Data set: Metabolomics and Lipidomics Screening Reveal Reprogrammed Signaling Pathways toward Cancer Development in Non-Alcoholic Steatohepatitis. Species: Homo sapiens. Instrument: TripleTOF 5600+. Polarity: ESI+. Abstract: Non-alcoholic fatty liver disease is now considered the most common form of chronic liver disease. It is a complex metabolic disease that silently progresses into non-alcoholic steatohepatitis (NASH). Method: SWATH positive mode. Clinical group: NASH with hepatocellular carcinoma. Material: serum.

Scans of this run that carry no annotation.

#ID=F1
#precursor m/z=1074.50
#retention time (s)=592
# mz	relative abundance
1051.583	100
1051.331	91
1052.341	73
1051.827	71
1061.818	69
1061.331	63
1056.308	60
1061.581	59
1051.069	58
1055.575	56
1059.553	54
1064.303	52
1070.316	51
1052.077	51
END

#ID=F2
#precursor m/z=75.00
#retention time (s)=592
# mz	relative abundance
59.050	100
69.044	23
61.039	21
60.050	11
53.002	10
55.052	10
56.050	6
70.068	5
53.040	5
60.081	4
51.025	4
73.068	4
58.067	4
END

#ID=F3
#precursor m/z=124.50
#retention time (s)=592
# mz	relative abundance
118.083	100
58.064	77
59.048	38
59.072	27
65.038	17
73.064	16
70.065	16
122.096	15
91.052	13
116.069	11
121.027	9
93.062	7
109.010	7
117.068	7
END

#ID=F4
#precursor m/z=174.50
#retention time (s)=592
# mz	relative abundance
146.060	100
130.065	99
149.024	94
162.114	91
135.044	62
91.053	47
158.097	46
148.078	40
133.065	38
117.060	36
105.070	36
118.062	33
120.083	29
93.068	27
END

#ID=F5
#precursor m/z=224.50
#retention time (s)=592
# mz	relative abundance
205.160	100
149.024	82
220.183	47
215.129	44
165.055	39
188.072	38
159.069	36
73.065	33
217.107	31
206.162	29
91.054	27
205.101	27
93.073	24
207.166	23
END

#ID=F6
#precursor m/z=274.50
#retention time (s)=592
# mz	relative abundance
149.024	100
255.116	39
227.118	12
150.028	7
227.082	6
240.089	6
211.082	6
85.028	6
205.086	6
225.085	5
239.082	4
252.160	4
241.097	4
121.028	4
END

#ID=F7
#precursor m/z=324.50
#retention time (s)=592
# mz	relative abundance
255.112	100
301.118	81
302.122	34
256.115	28
283.107	23
227.117	22
240.090	12
257.125	11
241.097	9
212.097	8
228.116	7
242.103	7
210.091	6
284.109	6
END

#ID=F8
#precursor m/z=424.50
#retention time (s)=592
# mz	relative abundance
409.058	100
299.135	32
377.110	30
393.088	30
403.140	20
357.209	18
411.055	18
410.064	18
384.079	16
394.077	15
149.026	13
378.107	13
411.143	13
405.142	13
END

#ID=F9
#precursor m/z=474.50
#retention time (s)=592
# mz	relative abundance
341.212	100
393.078	72
445.127	70
429.092	43
341.019	41
409.060	30
446.119	28
447.124	26
299.137	23
133.086	22
369.125	21
342.215	20
140.070	20
462.224	20
END

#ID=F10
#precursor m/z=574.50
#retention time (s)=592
# mz	relative abundance
551.248	100
567.270	92
560.331	91
133.085	75
355.127	71
555.043	69
393.089	66
396.045	61
557.208	58
553.226	57
557.013	51
465.184	49
569.297	48
569.249	46
END

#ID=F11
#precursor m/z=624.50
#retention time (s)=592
# mz	relative abundance
610.181	100
355.070	97
301.117	77
611.180	66
613.322	62
356.069	59
611.282	51
609.311	50
166.085	44
619.382	43
612.184	41
603.357	41
221.084	32
615.321	31
END

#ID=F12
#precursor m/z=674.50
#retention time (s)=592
# mz	relative abundance
355.128	100
657.350	50
498.235	47
480.224	40
663.415	33
359.204	30
356.130	23
664.417	19
658.353	18
499.237	16
323.102	16
327.232	15
671.324	13
481.234	12
END

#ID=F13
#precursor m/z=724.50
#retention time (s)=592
# mz	relative abundance
701.378	100
371.103	89
393.085	77
377.110	50
712.226	48
409.059	40
702.376	33
709.251	30
372.106	22
703.380	20
394.087	14
703.238	14
707.448	14
710.270	13
END

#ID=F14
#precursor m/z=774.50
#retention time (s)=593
# mz	relative abundance
759.372	100
409.062	85
771.437	66
761.397	66
758.213	60
760.467	59
756.210	44
752.174	44
760.966	44
751.952	43
760.379	43
760.245	43
772.083	42
752.954	39
END

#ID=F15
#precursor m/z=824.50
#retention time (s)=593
# mz	relative abundance
803.400	100
804.491	54
805.414	46
803.916	42
814.948	38
807.443	36
815.950	33
815.449	30
804.992	30
804.406	29
815.340	29
816.481	27
409.062	25
804.893	25
END

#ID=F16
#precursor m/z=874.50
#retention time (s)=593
# mz	relative abundance
409.060	100
868.333	82
851.468	78
856.467	78
869.448	76
851.275	75
858.990	73
858.120	71
858.488	71
861.501	70
865.493	70
859.477	66
853.277	66
857.337	64
END

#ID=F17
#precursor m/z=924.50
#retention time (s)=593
# mz	relative abundance
905.450	100
901.730	88
917.803	87
909.300	86
910.295	83
409.056	82
921.763	79
915.415	75
918.801	75
917.430	71
919.702	70
918.418	70
904.526	70
891.552	69
END

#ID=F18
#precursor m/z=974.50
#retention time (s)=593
# mz	relative abundance
964.596	100
959.320	70
952.208	64
960.140	59
967.569	57
964.347	57
964.100	51
409.055	49
960.586	48
960.350	45
968.099	45
956.553	44
950.778	44
970.347	43
END

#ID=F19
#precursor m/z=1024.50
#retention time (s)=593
# mz	relative abundance
1001.532	100
1011.359	86
1010.310	65
1007.164	65
1012.573	63
1019.883	62
END

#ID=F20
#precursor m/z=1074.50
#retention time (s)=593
# mz	relative abundance
1051.318	100
1051.827	94
1060.814	75
1061.323	69
1055.814	66
1051.572	65
1051.083	62
1061.571	61
1059.579	60
1059.326	59
1055.067	59
1052.074	54
1050.813	53
1065.560	51
END

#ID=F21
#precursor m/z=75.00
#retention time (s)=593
# mz	relative abundance
59.049	100
61.035	20
53.002	13
69.041	11
60.047	9
72.044	7
51.022	6
55.053	5
53.035	5
72.079	5
60.078	5
73.064	4
70.067	3
END

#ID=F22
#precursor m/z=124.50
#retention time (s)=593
# mz	relative abundance
118.085	100
58.064	70
59.049	25
65.038	17
59.072	15
70.064	13
91.052	11
72.079	10
121.029	10
73.064	10
122.091	9
109.009	9
79.054	8
77.038	8
END

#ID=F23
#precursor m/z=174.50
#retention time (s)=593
# mz	relative abundance
162.111	100
149.023	90
146.060	54
148.078	51
130.063	45
135.042	44
157.095	38
131.081	37
163.039	36
163.122	33
147.068	29
135.097	28
158.099	28
73.063	28
END

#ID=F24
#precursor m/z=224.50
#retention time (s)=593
# mz	relative abundance
205.160	100
149.024	95
159.066	51
207.163	35
217.107	34
91.054	32
215.127	31
219.175	31
73.064	30
93.070	28
165.057	27
220.185	26
161.098	25
160.075	23
END

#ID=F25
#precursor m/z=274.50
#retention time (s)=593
# mz	relative abundance
149.023	100
255.113	56
227.121	25
85.028	11
150.025	11
205.084	6
240.090	6
212.096	5
270.170	5
199.122	5
239.081	5
211.086	4
271.176	4
270.275	4
END

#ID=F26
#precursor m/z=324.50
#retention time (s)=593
# mz	relative abundance
255.112	100
301.119	56
256.116	28
302.123	22
227.117	21
283.107	17
240.090	13
241.097	9
212.097	9
257.125	6
210.093	6
211.088	6
242.102	5
213.102	5
END

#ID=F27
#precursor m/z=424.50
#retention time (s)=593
# mz	relative abundance
409.060	100
410.061	26
393.085	20
411.059	17
377.107	14
384.080	13
299.144	10
409.189	10
227.051	9
408.161	8
221.086	8
407.186	8
405.243	8
403.133	8
END

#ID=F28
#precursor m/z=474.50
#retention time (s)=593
# mz	relative abundance
341.213	100
393.086	77
341.021	61
445.121	50
409.060	44
429.091	34
446.123	32
453.158	28
463.225	27
422.043	24
342.217	22
377.110	21
221.087	21
140.069	20
END

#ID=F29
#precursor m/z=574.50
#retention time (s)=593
# mz	relative abundance
567.278	100
393.081	66
396.045	53
133.084	51
555.052	50
355.125	50
565.255	48
409.058	42
568.289	41
569.285	40
553.264	38
557.210	37
551.281	35
560.330	35
END

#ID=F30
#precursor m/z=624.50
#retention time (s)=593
# mz	relative abundance
610.183	100
301.119	63
611.186	62
612.183	55
355.071	46
613.317	40
601.263	40
619.387	35
609.330	31
611.304	30
620.386	28
355.124	28
393.083	26
620.266	26
END
